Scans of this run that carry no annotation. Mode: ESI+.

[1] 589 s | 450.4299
strong (>30%): 102.0910 311.2907 368.3513 369.3565
medium (5-30%): 108.0891 124.1235 169.0866 312.2979 337.3737 392.3255
weak (<5%): 103.0925 205.0129 209.0217 234.2972 391.2511

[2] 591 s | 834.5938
strong (>30%): 184.0728 236.2366 264.2679 492.4757
medium (5-30%): 146.9821 185.0758 237.2393 265.2724 282.2778 361.2726 462.4614 474.4641 493.4787 494.4808 649.5105 816.5822 832.5818 834.5941

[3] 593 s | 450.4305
strong (>30%): 102.0913 311.2943 368.3496
medium (5-30%): 312.2983 369.3528 370.3563
weak (<5%): 86.0938 100.0853 103.0957 125.0220 205.0801 209.0692 281.1632 313.3005 315.1728 353.0185 395.2351 447.3107

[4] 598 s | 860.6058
strong (>30%): 184.0726 518.4916
medium (5-30%): 185.0776 262.2505 264.2654 280.2595 500.4762 519.4924 520.5049 842.5992 856.5775 857.5859 858.5891
weak (<5%): 186.0833 263.2627 804.6032 845.6202 856.7170

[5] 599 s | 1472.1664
strong (>30%): 703.5712 725.5558 1472.1689
medium (5-30%): 184.0723 704.5737 718.5512 720.5722 726.5687 742.5396 742.5880 744.5710 746.6140 768.5915 769.5880 772.6208 773.6342 790.5615 814.6868

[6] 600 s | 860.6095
strong (>30%): 184.0737 262.2511 518.4911
medium (5-30%): 185.0754 250.2498 263.2572 264.2687 280.2610 488.4796 500.4748 501.4773 502.5015 519.4927 520.4956 842.5960 843.5956 856.7054 858.5933

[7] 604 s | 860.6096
strong (>30%): 184.0717 262.2520 518.4952 519.4938
medium (5-30%): 185.0766 250.2537 263.2559 264.2666 280.2625 500.4797 501.4919 502.4922 520.4998 842.5918 843.5916 860.6077
weak (<5%): 186.0753 844.6105

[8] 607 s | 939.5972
strong (>30%): 939.5991
medium (5-30%): 528.3049 638.3013 694.3743 751.4220
weak (<5%): 433.2159 527.3021 537.2863 581.2296 582.2355 676.3415 676.3812 725.5702 749.4257 752.4357 764.5610 805.5057 935.6369

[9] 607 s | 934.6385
strong (>30%): 184.0730 471.2438 527.3010 528.2948 581.2405 637.2972 638.3020 693.3672 749.4257
medium (5-30%): 415.1766 583.3627 619.2806 639.4301 675.3589 676.3670 694.3614 731.4235 787.4814

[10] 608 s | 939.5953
strong (>30%): 939.5955
medium (5-30%): 184.0730 415.1712 471.2285 527.3008 528.3016 581.2454 583.2568 638.2963 666.4706 676.3469 693.3715 694.3796 725.5474 750.4432 764.5488 807.5007 937.6060

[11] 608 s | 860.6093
strong (>30%): 184.0733 262.2536 264.2681 518.4927 519.4918 842.5989
medium (5-30%): 185.0769 186.0750 263.2540 265.2694 282.2872 471.2271 500.4824 501.4890 520.5021 843.5944 857.7012 858.5917

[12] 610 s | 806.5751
strong (>30%): 184.0727
medium (5-30%): 146.9819 185.0761 749.5154
weak (<5%): 361.2763 387.2890 389.3024 446.3434 467.2466 603.5376 623.4995 625.5099 626.5197 747.5050 750.5168 751.5220 802.6603 806.5672

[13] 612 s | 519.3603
strong (>30%): 184.0744 326.2848
medium (5-30%): 109.0805 120.0835 166.0860 174.0885 179.0719 188.1407 206.0642 266.2847 268.2942 327.2957 403.3282 416.3580 502.3387 519.3583
weak (<5%): 116.0512 328.2910

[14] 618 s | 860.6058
strong (>30%): 184.0722
medium (5-30%): 185.0762 264.2686 502.4918 518.4930 519.4961 520.5071 522.4916 675.5336 677.5356 794.5908 799.5145 800.5306 842.5991 844.6257 858.5872
weak (<5%): 131.0785 791.5855

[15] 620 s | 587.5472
strong (>30%): 587.5478
medium (5-30%): 104.1076 109.1027 125.1024 143.0347 157.0453 157.0848 169.0442 177.1037 199.1608 207.2120 255.1198 267.1212 293.1693 459.4147 529.3577 543.4025 585.4877

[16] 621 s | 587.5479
strong (>30%): 587.5520
medium (5-30%): 143.0047 149.1495 181.0245 239.0883 282.2868 319.1544 373.3082 403.2563 529.3539
weak (<5%): 104.1060 124.9967 195.1331 201.1123 215.1778 239.0545 252.1678 499.4036

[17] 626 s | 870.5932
strong (>30%): 184.0749 870.5917
medium (5-30%): 86.0966 231.1575 297.9803 309.1708 357.0619 443.4054 497.2694 504.3657 548.1646 686.5476 687.5931 690.5967 776.5901 813.5782 815.6051 868.6049

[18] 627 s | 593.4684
strong (>30%): 104.1065 184.0711
medium (5-30%): 105.1088 121.0676 124.0886 125.0013 194.1076 202.1297 205.0867 279.0883 291.1530 302.1384 323.2187 336.1189 336.2199 382.3647 396.3773 593.4664

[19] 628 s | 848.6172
strong (>30%): 184.0727 506.4900
medium (5-30%): 185.0762 250.2509 264.2691 488.4851 507.4967 789.5724 791.5981 830.6014
weak (<5%): 146.9817 251.2551 268.2614 508.4992 787.5556 790.5776 831.6011 846.6381

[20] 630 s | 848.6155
strong (>30%): 184.0726 506.4899
medium (5-30%): 250.2522 251.2570 264.2691 488.4812 507.4947 789.5727 790.5750 791.5906 830.5986
weak (<5%): 146.9789 185.0758 268.2690 508.4991 787.5559 831.5918 846.6149

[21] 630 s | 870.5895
strong (>30%): 184.0725 870.5868
medium (5-30%): 185.0308 185.0761 559.5123 669.6255 725.5583 815.5917 868.6082
weak (<5%): 118.0843 125.0562 175.1287 215.0850 246.9165 461.3125 808.5413 809.5762 816.6011

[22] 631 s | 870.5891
strong (>30%): 184.0742 870.5894
medium (5-30%): 95.0896 157.0866 175.0707 185.0707 252.1255 379.3396 689.5904 808.5666 809.5442 809.5905 810.5595 811.5451 813.5707 814.5643 815.5918 817.5980

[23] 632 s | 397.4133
strong (>30%): 186.2201 397.4113
medium (5-30%): 95.0663 145.1016 158.1906 177.0054 187.0782 187.2225 193.0447 207.0992 215.1840 229.2224 307.1655 311.1356 323.1518 395.1678 395.2272 395.2766

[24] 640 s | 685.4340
strong (>30%): 685.4299
medium (5-30%): 151.1185 175.1542 183.1758 184.0718 203.1046 250.2641 259.1128 295.1493 316.2735 340.2886 341.0180 441.2450 467.4076 587.4864 653.5323 682.4520 683.3582

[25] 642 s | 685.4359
strong (>30%): 685.4363
medium (5-30%): 133.1006 184.0704 193.0899 231.0576 264.2828 275.1524 279.2866 295.1516 367.2086 380.2503 417.2468 429.1963 478.4157 499.5013 629.5368 683.3516
weak (<5%): 564.5423

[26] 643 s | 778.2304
strong (>30%): 184.0725 371.1007 774.6317
medium (5-30%): 185.0762 223.0620 299.0634 355.0690 356.0729 357.0645 361.2731 372.1006 429.0872 445.1167 446.1191 639.5685 775.6390 776.5596 776.6484

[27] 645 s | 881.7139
strong (>30%): 184.0719
medium (5-30%): 185.0767 877.6898 878.7076 879.7004
weak (<5%): 104.1067 184.1163 186.0739 323.1424 556.5316 557.5204 695.6278 725.5665 816.6091 818.5992 819.6158 820.6325 879.6248

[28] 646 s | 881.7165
strong (>30%): 184.0717
medium (5-30%): 185.0755 878.6862 879.7098
weak (<5%): 104.1064 124.9989 186.0770 305.9851 556.5208 816.5799 817.5839 818.6106 819.6035 820.6014 825.5038 877.6818 878.5848 881.7081

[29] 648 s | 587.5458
strong (>30%): 587.5474
medium (5-30%): 113.0554 119.0857 139.0352 161.1361 184.0774 193.1224 195.0957 197.0792 251.1569 253.1351 275.1539 314.2768 329.1552 345.1629 354.2700 361.2648 585.4536

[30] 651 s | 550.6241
strong (>30%): 115.0730 124.0881 136.1343 146.0270 149.0885 181.1304 220.1027 223.0921 249.1039 249.1953 265.1351 265.1755 279.1543 298.3424 394.4002 411.2670 463.2638 486.3194

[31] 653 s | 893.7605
strong (>30%): 184.0716 429.3700
medium (5-30%): 104.0186 163.1110 191.1009 195.0578 197.1160 308.9969 317.2624 359.2851 430.3755 525.2594 666.4988 832.6445 834.5880 837.5782 839.5786
weak (<5%): 128.0748

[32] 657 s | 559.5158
strong (>30%): 559.5105
medium (5-30%): 119.0894 125.0574 129.1520 167.0966 171.1223 181.1191 197.1543 295.1646 305.1383 308.2991 336.3535 373.2204 500.4619 501.4683 542.3923 557.2894 557.4890

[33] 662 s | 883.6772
strong (>30%): 453.3330
medium (5-30%): 184.0720 187.0357 454.3356
weak (<5%): 185.0762 188.0389 205.0477 455.3377

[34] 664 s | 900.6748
strong (>30%): 184.0750 900.6840
medium (5-30%): 86.0998 146.9806 252.2722 281.0994 467.2608 469.2272 469.3042 471.3019 509.4987 831.5627 832.6669 839.6042 841.5895 842.6166 843.6208 898.6671

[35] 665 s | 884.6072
strong (>30%): 453.3343 884.6094
medium (5-30%): 184.0724 187.0358 454.3364
weak (<5%): 124.1343 165.0509 185.0758 265.1129 366.1953 381.2505 409.2384 455.2230 539.5139 556.5266 558.5342 880.7171 881.7130

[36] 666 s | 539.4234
strong (>30%): 282.2803 380.3333 381.3346
medium (5-30%): 116.0205 151.1497 172.0803 173.1006 178.1674 195.1003 267.1223 283.2816 320.3279 322.3519 323.3513 346.3550 353.1979 493.4076 539.4216

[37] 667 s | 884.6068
strong (>30%): 884.6071
medium (5-30%): 184.0733
weak (<5%): 95.0855 139.0725 179.1015 185.0754 242.0370 285.9875 287.2331 485.4294 538.5264 557.5362 714.5320 725.5612 816.5919 880.6919 881.7321 882.6921

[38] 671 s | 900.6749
strong (>30%): 184.0731 900.6802
medium (5-30%): 197.1969 229.1564 252.1684 281.0965 393.1900 425.1830 717.6183 830.5645 830.6311 832.6692 839.5873 840.6483 841.6091 842.6156 843.6407 898.6790

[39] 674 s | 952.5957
strong (>30%): 884.6039 885.6152
medium (5-30%): 184.1287 194.1666 195.1343 244.0902 385.1426 387.1931 400.2201 499.2438 521.5319 561.4847 625.5121 782.5732 787.6320 845.6446 886.6002 906.5623

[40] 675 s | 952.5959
strong (>30%): 884.6099 885.6093
medium (5-30%): 113.0607 123.1167 282.2796 453.3619 517.3888 520.5101 543.4713 578.5168 764.5557 782.5607 783.5580 886.6209 887.6204 906.5829 950.5708 950.7083

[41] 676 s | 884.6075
strong (>30%): 884.6064
medium (5-30%): 184.0735
weak (<5%): 185.0804 323.1444 538.5339 540.5248 557.5417 880.7095 881.7067

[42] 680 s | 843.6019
strong (>30%): 184.0734
medium (5-30%): 185.0767 659.5419 783.5344 784.5344 787.5616
weak (<5%): 123.0843 146.9853 184.1161 205.1197 282.2785 637.5704 641.5749 661.5489 782.5598 789.5817 840.5839 840.6687

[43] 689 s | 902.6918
strong (>30%): 184.0715
medium (5-30%): 185.0763 900.5737 900.6675 902.6904
weak (<5%): 86.0941 123.1185 124.9975 221.0788 237.1030 267.2971 335.1791 337.1985 394.2322 506.3506 520.5015 717.6104 841.5871

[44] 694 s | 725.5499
strong (>30%): 184.0738 542.4894 722.5559 723.5533
medium (5-30%): 146.9792 181.0821 185.0770 203.1772 337.2715 339.2869 340.2822 387.1859 390.2786 502.4981 543.4891 666.4854 667.4976 722.4968

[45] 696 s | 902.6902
strong (>30%): 184.0722
medium (5-30%): 839.5897 840.6067 841.6225 900.5935 900.6783 902.6945
weak (<5%): 95.0871 123.0417 186.1539 361.2669 443.3942 558.4790 625.5200 717.6332 841.7242 842.6082 843.6143

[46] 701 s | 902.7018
strong (>30%): 184.0733
medium (5-30%): 841.6158 900.5829 900.6790 902.7051
weak (<5%): 86.0996 125.0920 185.0820 186.0806 390.9874 521.3485 569.3256 617.5927 818.5745 842.6236 898.6609 899.5091 900.7306

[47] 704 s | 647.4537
strong (>30%): 262.2480 264.2672 647.4535
medium (5-30%): 189.1651 252.2663 263.2559 265.2753 266.2729 280.2610 282.2831 283.2798 347.1767 348.1774 403.2365 441.2951 442.2981 628.5978 643.6530

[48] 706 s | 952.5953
strong (>30%): 563.2250 884.6057 885.6056
medium (5-30%): 127.0837 369.1548 415.1806 520.5056 564.2240 565.2349 619.2835 619.3151 675.3527 676.3550 729.2892 731.4126 732.4211 886.6074 907.6070

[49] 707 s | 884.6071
strong (>30%): 884.6071
weak (<5%): 184.0723 186.0756 880.7268

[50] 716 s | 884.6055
strong (>30%): 884.6066
weak (<5%): 184.0727 880.7050 881.7157

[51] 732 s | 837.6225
strong (>30%): 184.0735
medium (5-30%): 146.9823 185.0771 650.5292 651.5381 652.6000 777.5430 833.5963 834.5989 835.6662
weak (<5%): 653.5508 653.6067 774.5166 775.5029 776.5334 776.5891 835.6055 837.6254

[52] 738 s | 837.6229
strong (>30%): 184.0730
medium (5-30%): 146.9794 652.5973 774.5131 775.5201 776.5974 777.5415 834.6058 835.6122 837.6152
weak (<5%): 185.0766 361.2690 650.5317 651.5270 653.5414 654.5513 654.6086 833.5887

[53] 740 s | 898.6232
strong (>30%): 898.6221
medium (5-30%): 184.0703 249.0264 537.2662 602.4970 766.5724 830.5695 832.5694 833.5711 839.5884 840.5999 841.5989 842.6119
weak (<5%): 497.5009 717.6290 725.5647 728.5023 841.6960

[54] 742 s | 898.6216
strong (>30%): 898.6218
medium (5-30%): 79.0531 184.0733 199.1779 221.1071 697.5211 717.6114 832.5790 833.5790 839.5798 839.6129 840.5879 841.6014 842.5950 843.6280 896.6369
weak (<5%): 369.3524 373.3842

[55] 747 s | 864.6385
strong (>30%): 184.0724 264.2682 520.5135 522.5250 523.5259 540.5334
medium (5-30%): 256.2625 282.2782 284.2946 302.3080 502.5020 504.5099 521.5104 541.5419 736.5217 808.5850 844.6169 845.6090

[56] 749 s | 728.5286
strong (>30%): 146.9821 184.0733 339.2888
medium (5-30%): 185.0757 337.2756 523.4761 542.4902 543.5038 545.4537 585.5213 589.5485 666.4861 667.4826 669.4395 670.4539 725.5593 726.5520 728.5256

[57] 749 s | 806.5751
strong (>30%): 184.0733
medium (5-30%): 146.9821 625.5152 626.5173 749.5098 750.5187
weak (<5%): 86.0958 164.9906 185.0780 186.0786 361.2751 603.5300 621.4841 627.5287 745.4804 751.5153 804.5756 806.5710

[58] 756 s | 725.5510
strong (>30%): 146.9813 184.0758 523.4712 542.4894 545.4591 585.5278 666.4838 667.4794 669.4537 681.4908 725.5472
medium (5-30%): 164.0077 223.0939 279.2643 337.2741 339.2869 543.4898 670.4480

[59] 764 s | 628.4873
strong (>30%): 560.4966
medium (5-30%): 237.1035 299.0634 561.5088 562.5089
weak (<5%): 139.1137 195.0979 209.1165 216.0863 225.0745 229.1508 235.0656 237.1281 253.0953 307.1855 371.1889 429.0962 514.3231

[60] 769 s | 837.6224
strong (>30%): 184.0735
medium (5-30%): 146.9823 775.5287 777.5955 834.5905 835.5872 835.6597 837.6216
weak (<5%): 86.0970 185.0750 652.5973 654.5519 707.4998 766.5797 774.5066 776.5653 777.5223 778.6050

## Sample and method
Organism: Homo sapiens
Instrument: maXis
Run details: material: sputum; extract: ethyl acetate and methanol; method: Bruker maXis Impact II, C18 reversed-phase LC-MS/MS; clinical group: cystic fibrosis
Dataset: Longitudinal CF Sputum Samples
Accession: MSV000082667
